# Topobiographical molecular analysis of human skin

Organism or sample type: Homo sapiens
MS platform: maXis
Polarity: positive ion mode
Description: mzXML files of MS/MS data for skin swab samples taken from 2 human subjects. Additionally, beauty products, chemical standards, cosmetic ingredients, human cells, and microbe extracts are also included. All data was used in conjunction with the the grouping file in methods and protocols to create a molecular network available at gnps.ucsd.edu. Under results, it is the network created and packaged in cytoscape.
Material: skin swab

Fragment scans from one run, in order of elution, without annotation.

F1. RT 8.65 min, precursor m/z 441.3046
<pre>
97.067[6];
119.082[7];
123.114[6];
127.152[7];
141.117[7];
145.125[6];
157.011[7];
175.015[100];
176.016[9];
177.023[6];
193.032[11];
229.070[7];
298.246[6];
301.155[5];
313.253[6];
354.984[6];
391.340[6];
399.094[6];
420.386[5];
423.355[6];
439.292[7];
439.353[5]
</pre>

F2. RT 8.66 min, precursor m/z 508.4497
<pre>
133.085[12];
177.111[9];
221.134[4];
239.148[19];
341.339[5];
491.429[100];
492.431[25];
493.433[9];
508.451[9]
</pre>

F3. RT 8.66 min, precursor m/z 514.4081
<pre>
105.033[30];
106.039[8];
121.103[8];
127.076[9];
129.990[7];
135.120[7];
141.110[8];
151.106[7];
156.981[8];
157.098[9];
167.100[7];
177.090[100];
177.152[9];
178.093[7];
193.124[14];
195.099[6];
195.147[6];
207.132[8];
209.121[15];
218.142[7];
227.128[8];
277.186[7];
306.146[9];
341.300[13];
357.062[7];
377.196[11];
430.390[7];
471.358[13];
472.360[13];
475.303[7];
481.386[7];
483.391[7];
495.396[8];
499.233[7];
512.364[7];
514.413[99]
</pre>

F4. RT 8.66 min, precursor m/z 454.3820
<pre>
93.072[5];
95.083[6];
99.058[7];
105.071[5];
107.071[5];
109.098[6];
135.079[9];
136.078[5];
155.106[6];
155.133[6];
161.103[6];
163.072[6];
175.015[21];
177.101[6];
179.106[15];
180.105[7];
189.161[6];
192.186[6];
201.124[5];
206.017[6];
264.262[5];
292.257[5];
315.173[5];
326.310[6];
388.363[6];
407.374[5];
413.185[9];
413.303[8];
415.317[9];
415.354[10];
436.377[100];
436.466[5];
437.382[26];
438.385[7];
452.480[11];
454.387[69]
</pre>

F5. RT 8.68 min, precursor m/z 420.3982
<pre>
107.071[10];
113.129[4];
119.085[4];
133.085[33];
134.086[4];
135.079[4];
135.118[4];
151.096[87];
155.179[6];
158.109[4];
171.136[5];
211.245[5];
217.157[8];
239.153[8];
277.103[4];
282.256[6];
341.335[7];
365.135[4];
385.361[5];
403.376[100];
403.447[4];
404.380[13];
405.377[5];
418.366[4]
</pre>

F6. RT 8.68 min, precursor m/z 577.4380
<pre>
115.111[7];
117.093[11];
141.116[4];
173.155[8];
174.152[4];
175.129[5];
214.160[4];
227.203[8];
231.197[4];
243.173[6];
251.178[4];
269.721[4];
298.738[4];
301.231[3];
327.761[5];
331.206[4];
357.788[3];
405.316[4];
413.375[3];
425.348[4];
485.347[4];
568.931[40];
569.434[37];
569.934[10];
570.438[4];
571.408[8];
571.913[6];
572.414[4];
577.445[100]
</pre>

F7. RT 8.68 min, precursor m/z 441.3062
<pre>
95.083[7];
97.065[6];
109.103[6];
112.038[6];
115.074[7];
125.095[5];
141.167[9];
142.982[6];
145.048[8];
147.081[7];
157.003[7];
160.059[6];
175.014[100];
176.017[10];
181.004[6];
193.023[10];
219.170[8];
227.100[7];
239.150[8];
239.245[6];
240.150[7];
291.194[6];
299.182[6];
303.165[6];
315.173[15];
323.265[5];
327.273[7];
339.103[6];
365.132[7];
423.359[5];
423.424[4]
</pre>

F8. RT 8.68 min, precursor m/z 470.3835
<pre>
139.147[11];
147.023[11];
153.094[13];
175.014[24];
194.120[13];
201.178[11];
230.096[15];
233.080[11];
273.031[12];
273.159[12];
299.094[12];
315.166[11];
330.265[11];
332.168[11];
336.691[12];
375.348[16];
376.351[18];
407.370[12];
413.371[9];
417.313[12];
427.284[8];
428.278[8];
431.397[11];
437.357[10];
438.366[9];
447.194[14];
451.353[11];
452.824[13];
467.383[13];
468.347[13];
470.387[100]
</pre>

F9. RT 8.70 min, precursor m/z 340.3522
<pre>
105.032[7];
105.058[1];
131.067[1];
135.117[1];
142.125[2];
163.075[12];
164.079[1];
170.146[1];
191.022[1];
232.992[1];
325.161[1];
337.105[3];
338.106[15];
340.356[100]
</pre>

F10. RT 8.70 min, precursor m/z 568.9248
<pre>
115.112[44];
117.091[33];
129.078[21];
155.113[12];
173.153[74];
174.157[12];
185.135[21];
189.104[13];
199.094[12];
214.153[15];
215.142[15];
231.194[58];
262.707[14];
269.720[52];
272.197[15];
295.188[14];
298.740[35];
301.214[21];
301.721[13];
313.233[19];
327.751[13];
349.257[16];
358.273[15];
366.288[17];
414.817[12];
465.339[17];
485.349[17];
485.846[14];
486.328[12];
533.413[16];
549.417[12];
560.443[13];
560.919[16];
568.932[100]
</pre>

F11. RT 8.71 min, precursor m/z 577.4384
<pre>
115.110[9];
117.091[8];
173.152[20];
175.133[5];
214.157[3];
231.193[7];
233.173[4];
269.719[6];
270.220[4];
272.195[3];
289.232[2];
298.738[5];
299.242[5];
301.215[2];
327.759[3];
330.237[2];
414.818[2];
568.934[51];
569.434[30];
569.936[15];
570.432[2];
571.408[8];
571.912[6];
577.446[100]
</pre>

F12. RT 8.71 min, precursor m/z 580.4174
<pre>
115.112[12];
117.090[10];
173.153[30];
174.157[5];
175.130[4];
214.154[4];
231.193[13];
233.174[5];
243.175[9];
269.718[7];
272.194[7];
298.737[12];
299.240[4];
301.217[6];
313.192[4];
327.760[4];
330.237[6];
347.279[4];
369.263[6];
429.277[6];
568.931[31];
569.435[33];
569.936[21];
571.412[17];
571.912[12];
572.408[6];
577.445[53];
577.948[70];
578.449[41];
580.425[100]
</pre>

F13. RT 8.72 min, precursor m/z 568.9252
<pre>
111.045[12];
115.111[38];
117.090[36];
129.052[17];
173.152[86];
201.114[19];
214.154[36];
231.193[35];
232.196[13];
233.173[16];
237.205[11];
241.205[12];
243.174[19];
269.717[26];
270.218[19];
272.197[17];
277.176[30];
289.235[16];
295.188[18];
295.224[14];
298.741[32];
299.235[11];
313.237[33];
314.237[16];
330.240[16];
331.263[14];
356.778[12];
405.309[15];
445.309[13];
463.364[14];
485.344[14];
539.916[16];
550.435[13];
552.499[11];
568.932[100]
</pre>

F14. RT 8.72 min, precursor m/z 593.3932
<pre>
107.048[2];
111.043[2];
124.086[2];
129.054[2];
143.070[2];
143.110[2];
151.108[1];
153.092[2];
173.152[1];
177.091[2];
195.101[2];
207.100[2];
215.136[2];
229.217[2];
251.118[2];
267.153[1];
279.227[1];
303.200[1];
305.208[2];
309.199[2];
310.307[1];
311.229[1];
314.236[3];
323.222[2];
369.334[2];
407.374[1];
422.365[1];
424.361[2];
479.905[1];
481.287[1];
482.281[2];
588.180[2];
590.872[2];
591.409[3];
591.459[4];
593.401[100]
</pre>

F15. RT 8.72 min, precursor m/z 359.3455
<pre>
105.033[52];
106.036[4];
163.075[100];
164.077[16]
</pre>

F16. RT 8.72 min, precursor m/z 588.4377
<pre>
101.061[7];
111.043[8];
117.072[4];
118.092[4];
129.057[9];
133.096[4];
151.111[5];
177.088[5];
181.122[5];
201.111[32];
202.118[7];
213.146[6];
233.150[4];
283.262[5];
295.225[13];
313.236[100];
313.290[6];
314.238[20];
315.242[6];
329.163[5];
330.164[8];
331.248[8];
332.251[5];
425.791[5];
441.282[9];
459.293[13];
460.302[6];
535.357[4];
538.420[5];
571.419[9];
572.411[6];
588.441[7]
</pre>

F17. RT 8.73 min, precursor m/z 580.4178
<pre>
115.111[11];
117.090[10];
173.153[21];
175.133[3];
214.158[8];
231.195[6];
233.175[4];
241.200[3];
243.174[3];
251.186[3];
269.718[5];
270.222[5];
272.198[4];
289.236[8];
291.217[3];
298.736[6];
301.219[4];
328.269[4];
371.241[4];
568.934[24];
569.436[36];
569.937[15];
570.435[8];
571.409[16];
571.912[12];
572.412[5];
577.444[49];
577.948[46];
578.449[26];
580.426[100]
</pre>

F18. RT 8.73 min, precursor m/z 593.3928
<pre>
111.049[3];
115.108[3];
117.089[3];
129.053[4];
141.110[6];
155.066[3];
161.128[3];
167.105[3];
170.118[3];
177.091[6];
193.050[3];
195.022[3];
201.110[6];
227.200[12];
249.158[3];
251.122[4];
277.212[4];
283.262[3];
289.216[4];
309.327[3];
323.221[3];
327.190[3];
327.341[3];
358.276[3];
406.351[3];
422.332[3];
469.427[4];
557.303[3];
573.401[5];
577.410[3];
590.385[4];
590.444[5];
590.889[4];
591.412[7];
591.455[11];
593.401[100]
</pre>

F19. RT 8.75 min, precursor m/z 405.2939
<pre>
121.029[9];
128.062[7];
143.108[6];
147.119[5];
149.022[100];
149.045[6];
150.032[7];
163.079[5];
167.032[6];
177.170[7];
189.158[5];
191.176[7];
198.141[6];
203.172[5];
233.036[5];
251.047[19];
265.148[5];
288.811[7];
289.186[5];
337.098[7];
337.283[6];
339.056[5];
361.335[5];
365.137[24];
366.148[5];
387.174[5];
389.324[10];
403.406[5]
</pre>

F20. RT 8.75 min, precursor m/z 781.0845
<pre>
115.111[11];
116.119[6];
119.092[6];
144.073[6];
173.153[24];
174.158[6];
175.128[9];
213.117[6];
231.192[7];
255.152[6];
270.033[6];
283.261[14];
284.278[6];
297.282[7];
298.733[6];
337.104[31];
337.137[6];
338.106[11];
365.132[57];
366.137[23];
519.427[7];
633.341[6];
748.577[8];
772.057[6];
772.600[6];
773.090[7];
777.544[12];
777.647[6];
778.095[6];
778.605[11];
778.671[10];
779.493[12];
779.557[9];
781.094[100]
</pre>

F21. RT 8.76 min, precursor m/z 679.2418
<pre>
283.261[5];
337.105[49];
338.106[17];
365.135[100];
366.140[24];
367.138[5];
377.195[5];
676.462[4];
676.606[7];
677.461[4];
677.490[5];
677.611[9]
</pre>

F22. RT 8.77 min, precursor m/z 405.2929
<pre>
149.023[100];
150.025[14];
151.030[6];
167.030[6];
247.129[7];
251.047[11];
337.105[4];
365.134[7];
389.324[5];
403.351[6]
</pre>

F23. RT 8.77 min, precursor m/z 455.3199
<pre>
96.081[6];
133.087[6];
145.120[6];
167.146[7];
175.015[100];
176.018[6];
177.136[7];
181.126[10];
191.063[6];
193.022[9];
195.136[7];
199.137[10];
201.200[7];
215.186[7];
261.223[6];
273.225[9];
274.027[7];
301.144[5];
315.174[8];
329.239[13];
413.181[5];
414.390[7];
434.077[7];
441.307[12];
452.479[4];
453.215[7];
453.379[12]
</pre>

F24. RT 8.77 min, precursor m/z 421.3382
<pre>
91.041[10];
93.034[9];
105.070[10];
116.059[9];
119.087[10];
127.013[10];
132.093[8];
133.084[9];
133.099[10];
135.113[10];
145.101[8];
147.115[9];
149.023[37];
149.126[9];
155.177[9];
171.113[9];
171.139[15];
173.132[26];
175.148[28];
177.162[9];
195.124[9];
199.142[17];
201.130[10];
203.210[10];
217.158[97];
217.193[12];
218.161[17];
243.174[21];
258.192[9];
311.235[9];
325.245[12];
337.103[12];
403.327[13];
404.340[12];
418.187[9];
421.338[100]
</pre>

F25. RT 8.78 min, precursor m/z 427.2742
<pre>
119.086[41];
121.097[41];
127.071[33];
127.089[41];
137.098[37];
142.082[44];
161.123[39];
174.143[54];
177.168[37];
185.136[39];
195.116[35];
205.185[35];
223.171[37];
228.238[37];
245.236[37];
247.139[46];
257.198[37];
263.242[37];
287.121[54];
293.219[30];
297.251[35];
307.261[39];
308.262[43];
353.303[100];
361.868[35];
365.155[56];
383.370[37];
385.283[48];
386.287[33];
393.319[33];
395.309[35];
401.154[37];
410.397[41];
411.360[28];
412.365[48];
425.288[67]
</pre>

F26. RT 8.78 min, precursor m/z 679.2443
<pre>
255.157[7];
261.110[6];
283.261[6];
284.264[4];
337.103[46];
338.106[10];
365.135[100];
366.137[30];
367.145[4];
381.363[4];
383.139[5];
636.473[4];
660.495[5];
676.602[8];
677.484[8];
677.608[5]
</pre>

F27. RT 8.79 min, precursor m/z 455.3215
<pre>
175.015[100];
176.018[18];
193.024[11];
315.169[7];
351.159[4]
</pre>

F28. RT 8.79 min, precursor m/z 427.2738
<pre>
97.101[46];
109.063[40];
109.099[44];
127.075[79];
130.106[44];
135.118[46];
141.115[50];
143.084[52];
145.098[52];
147.119[52];
151.152[50];
163.130[42];
163.151[42];
192.151[42];
198.121[52];
205.196[50];
219.132[56];
231.208[48];
233.125[54];
263.242[52];
287.191[42];
307.269[44];
315.307[44];
329.240[46];
337.289[48];
347.354[44];
384.374[42];
385.284[100];
386.286[46];
395.315[46];
407.366[44];
409.343[67];
410.425[56];
411.355[98];
424.447[60];
425.292[63]
</pre>

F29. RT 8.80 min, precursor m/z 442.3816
<pre>
95.084[7];
105.071[7];
109.107[9];
123.117[5];
137.131[7];
141.129[6];
163.130[8];
175.015[48];
175.147[4];
176.021[6];
177.109[6];
189.087[6];
193.031[8];
201.062[6];
203.172[6];
217.156[8];
245.224[27];
246.222[7];
263.238[11];
299.177[8];
300.179[7];
305.170[7];
307.261[100];
308.268[28];
308.300[8];
309.268[10];
310.275[6];
312.173[7];
315.164[5];
329.161[6];
363.322[6];
421.258[6];
425.365[12];
440.463[6]
</pre>

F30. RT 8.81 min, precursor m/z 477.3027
<pre>
123.116[3];
159.088[3];
175.013[3];
176.018[4];
177.087[5];
179.105[4];
193.022[3];
194.029[4];
196.995[3];
203.179[3];
278.313[4];
293.128[3];
300.258[4];
317.170[3];
320.653[4];
321.280[3];
328.292[3];
337.101[3];
337.151[20];
338.108[3];
338.156[5];
355.149[4];
423.362[3];
424.373[4];
429.319[3];
435.369[3];
441.361[5];
442.222[3];
443.364[3];
455.146[3];
461.351[3];
463.369[3];
475.306[3];
475.379[5];
475.416[4];
477.309[100]
</pre>
